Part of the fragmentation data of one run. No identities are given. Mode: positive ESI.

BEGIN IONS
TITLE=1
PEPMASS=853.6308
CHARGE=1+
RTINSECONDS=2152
184.0733 5
189.0155 2
301.1409 20
413.2662 100
414.2681 12
END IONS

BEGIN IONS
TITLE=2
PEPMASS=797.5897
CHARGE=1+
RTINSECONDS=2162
66.9048 7
184.0736 10
301.1407 22
407.3133 4
413.2661 100
414.2675 10
END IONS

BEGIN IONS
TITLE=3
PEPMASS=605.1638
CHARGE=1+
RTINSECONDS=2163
59.0499 3
69.0705 4
90.9768 3
95.0857 2
97.1014 6
104.1072 4
369.1746 3
371.1917 8
373.2083 98
374.2122 32
375.2053 86
376.2074 34
377.2037 100
378.2063 7
391.2198 13
392.2207 2
393.2129 11
394.2175 7
395.2149 12
521.1400 4
525.3030 2
529.1485 9
546.1583 3
547.1603 26
548.1665 2
END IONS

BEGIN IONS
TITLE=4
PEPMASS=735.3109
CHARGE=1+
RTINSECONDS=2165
53.0191 5
87.0136 5
90.9774 7
183.1199 5
184.0734 9
272.9817 7
274.9789 18
345.1766 8
348.9893 11
350.9873 100
356.1914 6
373.2002 6
377.2052 20
407.3130 81
408.3168 9
END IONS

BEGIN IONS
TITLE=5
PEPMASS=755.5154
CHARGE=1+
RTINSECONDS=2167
66.9231 10
66.9270 7
69.0705 2
83.0862 3
90.9773 2
95.0857 4
97.1013 3
104.1072 2
184.0741 21
246.2271 2
261.0785 2
307.2616 5
353.1832 19
367.3193 4
369.1758 4
371.1924 99
372.1953 9
373.2079 100
374.2099 3
391.2176 12
597.0422 2
672.6388 3
END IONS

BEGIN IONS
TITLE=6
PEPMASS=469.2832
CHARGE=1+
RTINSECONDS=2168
349.2406 51
350.2441 5
367.2516 100
368.2551 12
385.2624 14
423.2794 2
END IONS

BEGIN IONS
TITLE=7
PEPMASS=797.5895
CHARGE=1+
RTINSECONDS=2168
171.0053 2
184.0737 5
189.0163 3
301.1411 22
407.3138 6
413.2661 100
414.2693 10
END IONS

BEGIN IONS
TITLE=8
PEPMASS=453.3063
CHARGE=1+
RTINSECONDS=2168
57.0708 3
59.0499 5
69.0706 3
81.0704 2
83.0862 3
89.0603 2
95.0859 2
97.1017 3
143.0192 3
161.0295 100
162.0307 8
179.0401 6
218.9394 5
311.2579 2
312.2609 2
333.2605 4
351.2741 23
352.2762 4
367.3206 4
369.2848 42
370.2876 8
376.1917 2
377.1917 5
378.2087 2
379.2068 8
387.2952 6
END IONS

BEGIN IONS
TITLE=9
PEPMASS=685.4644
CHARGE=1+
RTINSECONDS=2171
57.0707 4
59.0499 5
89.0605 4
90.9771 5
101.0602 4
118.9766 3
204.0216 3
240.9902 3
301.1408 100
302.1447 4
365.2356 3
407.3138 16
410.3609 3
638.6317 4
END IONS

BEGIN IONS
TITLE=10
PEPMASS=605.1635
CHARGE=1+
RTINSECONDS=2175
69.0706 5
83.0861 4
90.9769 5
99.0113 3
104.1076 6
118.9426 3
123.1007 3
179.0844 3
276.8780 3
369.1732 4
371.1925 15
372.1966 3
373.2088 100
374.2134 28
375.2055 68
376.2063 43
377.2039 80
378.2050 8
389.7045 4
391.2191 12
393.2140 7
395.2177 5
530.1370 4
547.1575 19
END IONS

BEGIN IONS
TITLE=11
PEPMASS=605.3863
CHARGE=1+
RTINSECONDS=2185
69.0703 2
73.9791 1
90.9770 1
184.0734 1
234.7859 1
283.8655 1
347.2243 5
348.2289 5
351.1651 2
367.1594 3
369.1768 17
370.1786 2
371.1916 5
373.2051 6
375.2019 6
377.2041 4
577.0429 5
605.3878 100
END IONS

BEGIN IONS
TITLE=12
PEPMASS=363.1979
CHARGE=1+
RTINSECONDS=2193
57.0705 2
66.9644 3
89.0602 3
90.9481 2
90.9769 2
116.9634 1
151.0203 1
165.0361 3
179.0515 3
183.0102 2
184.9896 1
187.0049 1
193.0674 2
199.0051 3
201.0207 3
205.0673 1
213.0205 2
219.0828 2
223.0423 2
237.0571 4
238.0644 2
241.0511 2
266.2476 11
272.8736 1
289.1611 2
297.0643 3
302.2242 12
331.2469 27
332.2491 3
336.8028 4
349.2585 35
350.2610 5
357.1511 2
359.1666 6
361.1822 53
363.1981 100
END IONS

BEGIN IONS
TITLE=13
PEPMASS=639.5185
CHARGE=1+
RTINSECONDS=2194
59.0499 3
90.9772 4
331.2466 32
332.2498 4
349.2588 71
350.2602 8
353.2433 5
367.2692 100
368.2713 15
371.1908 7
373.1913 4
385.2795 17
END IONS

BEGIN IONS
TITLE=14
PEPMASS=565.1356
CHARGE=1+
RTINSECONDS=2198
57.0706 4
59.0500 2
67.0549 3
71.0863 2
81.0704 5
83.0861 4
89.0600 5
90.9773 9
93.0703 2
95.0860 8
99.0448 4
104.1077 3
109.1022 3
111.0446 2
121.1017 3
133.1011 2
171.0600 2
173.0817 4
177.1269 2
184.0730 5
213.0118 3
289.2509 3
305.2489 3
347.2252 3
348.2280 3
353.2428 10
371.1931 5
372.1797 3
373.1793 18
374.1909 21
375.1879 100
376.1910 26
377.1949 4
411.1848 3
485.3808 3
533.3834 4
END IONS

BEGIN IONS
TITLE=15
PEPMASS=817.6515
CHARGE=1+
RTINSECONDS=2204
59.0499 4
86.0970 6
98.0592 3
104.1070 3
184.0732 100
185.0771 5
214.8301 3
332.2281 3
371.1928 4
407.3133 47
433.2379 3
433.3289 44
434.3360 3
END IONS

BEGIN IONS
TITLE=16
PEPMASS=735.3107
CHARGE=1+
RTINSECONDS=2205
51.9886 4
59.0498 15
100.0540 4
184.0734 6
188.8789 4
217.1959 4
272.9828 15
274.9796 18
348.9908 8
350.9868 100
371.1921 6
407.3135 51
408.3177 8
422.3860 4
503.5212 4
591.5155 4
603.1913 4
END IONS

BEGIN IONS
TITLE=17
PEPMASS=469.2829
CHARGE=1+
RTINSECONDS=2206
57.0694 2
71.0847 2
89.0585 2
101.0583 3
149.0120 3
347.2248 5
349.2408 100
350.2440 11
367.2517 94
368.2550 11
385.2623 7
423.2787 6
END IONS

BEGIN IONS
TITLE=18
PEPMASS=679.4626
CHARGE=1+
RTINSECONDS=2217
81.0704 3
95.0859 4
97.1016 2
109.1016 3
123.1170 2
191.0047 2
271.2422 2
305.2477 2
307.2639 3
353.1829 3
369.1761 13
371.1919 100
372.1956 7
679.4600 56
END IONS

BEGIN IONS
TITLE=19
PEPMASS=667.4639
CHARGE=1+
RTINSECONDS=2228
59.0498 4
81.0704 4
89.0599 3
90.9771 3
91.0579 4
109.0309 2
121.8608 2
148.0141 3
307.2627 4
353.1809 3
357.1771 9
359.0288 4
359.1508 3
359.1914 29
369.1764 11
370.1806 3
371.1919 100
372.1940 4
373.1912 4
438.7449 2
622.1633 2
END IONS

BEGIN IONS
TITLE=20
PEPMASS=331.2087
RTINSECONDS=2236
98.9845 23
240.8660 3
258.8770 18
268.2632 14
269.2666 88
270.2698 12
284.8562 5
302.8668 23
303.8662 2
331.2088 100
END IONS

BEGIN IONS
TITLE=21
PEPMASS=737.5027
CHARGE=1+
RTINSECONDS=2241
86.0963 3
90.9771 3
317.2449 2
337.2705 2
381.3964 2
530.9096 3
582.7297 2
737.5027 100
END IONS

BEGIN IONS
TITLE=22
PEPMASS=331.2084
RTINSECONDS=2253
98.9845 19
240.8660 3
258.8770 17
268.2634 13
269.2666 92
270.2698 14
284.8560 6
302.8668 20
303.8682 2
331.2088 100
END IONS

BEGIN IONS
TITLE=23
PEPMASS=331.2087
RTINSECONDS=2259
98.9845 20
240.8662 3
258.8770 19
268.2633 12
269.2667 89
270.2696 13
284.8563 6
302.8667 21
303.8660 2
331.2088 100
END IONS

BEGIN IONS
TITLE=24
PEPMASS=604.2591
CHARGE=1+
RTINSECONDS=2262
57.0705 5
66.9968 25
67.0005 12
71.0866 5
81.0708 6
90.9771 8
95.0858 10
159.9007 5
184.0717 4
222.9361 19
225.9458 5
233.9543 5
251.9635 18
321.7720 5
347.2249 8
367.3236 8
375.2572 100
376.2605 29
475.2541 6
495.1908 7
496.2019 7
497.2045 31
527.2022 32
528.2059 19
529.1982 29
END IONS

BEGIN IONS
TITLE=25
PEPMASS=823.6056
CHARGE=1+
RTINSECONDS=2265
178.7936 2
184.0732 29
189.0160 3
278.2285 3
301.1407 25
413.2661 100
414.2688 12
433.3278 4
585.2994 3
641.4305 4
786.1088 3
END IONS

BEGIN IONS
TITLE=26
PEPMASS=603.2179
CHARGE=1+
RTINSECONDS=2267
57.0705 3
59.0497 8
71.0861 3
81.0703 3
83.0858 3
89.0603 3
95.0860 3
101.0597 3
104.1071 3
109.1011 3
155.0096 3
220.9359 15
223.9473 8
225.9447 3
231.9527 2
249.9627 18
251.9632 3
279.9717 3
347.2255 4
367.3205 14
368.3243 3
375.2068 3
375.2565 100
376.2615 13
393.2673 3
482.2124 3
493.1902 8
494.1923 2
495.2036 25
496.2046 15
497.2037 9
513.2126 4
527.2025 77
528.2037 10
545.2134 3
557.2156 3
END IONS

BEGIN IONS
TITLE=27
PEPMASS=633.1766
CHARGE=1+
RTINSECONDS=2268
59.0500 5
81.0704 2
95.0859 3
184.0738 3
382.2159 3
383.2112 15
384.2135 6
385.2086 12
386.2123 3
399.2233 10
400.2272 16
401.2208 100
402.2223 38
403.1652 3
403.2194 82
404.2230 21
405.2210 6
529.2349 5
557.1669 7
574.1771 3
575.1758 10
END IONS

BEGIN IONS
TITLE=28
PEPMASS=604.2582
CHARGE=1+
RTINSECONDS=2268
57.0705 4
71.0861 3
74.0227 2
90.9771 3
95.0858 4
106.1132 2
155.0095 3
207.9361 4
222.9362 10
251.9621 4
263.9630 3
367.3189 6
369.1722 3
375.2567 100
376.2603 32
495.1927 6
496.2066 5
497.2057 15
527.2032 35
528.2029 26
529.1984 35
535.7019 3
598.9470 3
END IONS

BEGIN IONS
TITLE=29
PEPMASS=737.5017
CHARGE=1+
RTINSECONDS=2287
59.0500 3
72.9785 2
90.9773 6
90.9827 2
140.1392 2
350.8096 3
359.2855 2
513.8712 3
528.2524 2
621.2202 3
737.5025 100
END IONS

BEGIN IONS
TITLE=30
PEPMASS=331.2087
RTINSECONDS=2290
98.9845 19
240.8664 3
258.8770 19
259.8770 2
268.2632 14
269.2666 95
270.2697 14
284.8562 7
302.8667 23
303.8666 2
331.2087 100
END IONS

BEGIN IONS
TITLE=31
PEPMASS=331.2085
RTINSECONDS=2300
98.9845 19
240.8662 3
258.8769 17
268.2632 13
269.2666 87
270.2697 13
284.8556 6
302.8668 20
331.2087 100
END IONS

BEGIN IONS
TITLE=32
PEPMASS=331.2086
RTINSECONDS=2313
98.9846 18
240.8663 3
258.8770 18
268.2633 12
269.2667 85
270.2697 11
284.8560 6
302.8669 24
303.8674 2
331.2088 100
END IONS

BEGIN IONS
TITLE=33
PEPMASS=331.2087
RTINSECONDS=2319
98.9846 18
176.9896 2
240.8664 4
258.8770 19
268.2633 13
269.2667 88
270.2698 13
284.8561 6
302.8669 22
303.8654 2
331.2088 100
END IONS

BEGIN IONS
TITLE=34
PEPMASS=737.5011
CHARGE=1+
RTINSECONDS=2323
58.0610 2
59.0499 5
88.1128 2
90.9772 3
115.1217 2
194.1291 2
449.3209 3
601.0496 4
737.5011 100
END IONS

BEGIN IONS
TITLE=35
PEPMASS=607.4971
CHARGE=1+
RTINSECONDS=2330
59.0498 2
323.2244 21
341.2361 100
342.2389 9
349.1726 3
359.2467 54
360.2505 5
END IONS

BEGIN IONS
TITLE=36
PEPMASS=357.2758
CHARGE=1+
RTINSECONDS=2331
57.0706 5
60.0449 2
66.8831 5
69.0704 3
71.0859 3
81.0702 2
91.0576 2
95.0859 3
257.0990 3
296.2236 7
296.2946 100
297.2975 7
300.8695 2
307.2469 2
324.2259 4
342.2395 21
343.2347 6
343.2728 3
355.1927 3
END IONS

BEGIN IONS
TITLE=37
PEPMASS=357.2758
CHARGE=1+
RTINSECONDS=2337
57.0706 4
60.0455 3
69.0709 3
91.0583 2
95.0864 3
257.0987 3
296.2249 8
296.2946 100
297.2979 7
300.8681 2
307.2469 2
324.2275 7
338.3417 2
342.2394 24
343.2344 5
343.2706 4
355.1927 2
END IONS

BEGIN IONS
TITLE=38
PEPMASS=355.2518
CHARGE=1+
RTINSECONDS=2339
57.0701 4
69.0705 2
71.0863 2
91.0580 4
207.9527 2
209.9513 2
262.2525 4
285.0096 3
321.1407 3
323.2241 21
341.2362 100
342.2398 8
END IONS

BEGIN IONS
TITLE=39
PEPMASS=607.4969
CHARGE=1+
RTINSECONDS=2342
323.2242 22
341.2360 100
342.2398 8
359.2465 51
360.2495 5
END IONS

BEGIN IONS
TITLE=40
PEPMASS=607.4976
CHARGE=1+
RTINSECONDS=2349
59.0500 3
323.2239 19
341.2361 100
342.2384 8
359.2466 51
360.2503 4
END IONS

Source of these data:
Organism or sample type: Bathymodiolus azoricus
MS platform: Q Exactive
Preparation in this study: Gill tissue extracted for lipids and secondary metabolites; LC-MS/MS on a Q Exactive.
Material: gill tissue
Project: Bathymodiolus comp
MassIVE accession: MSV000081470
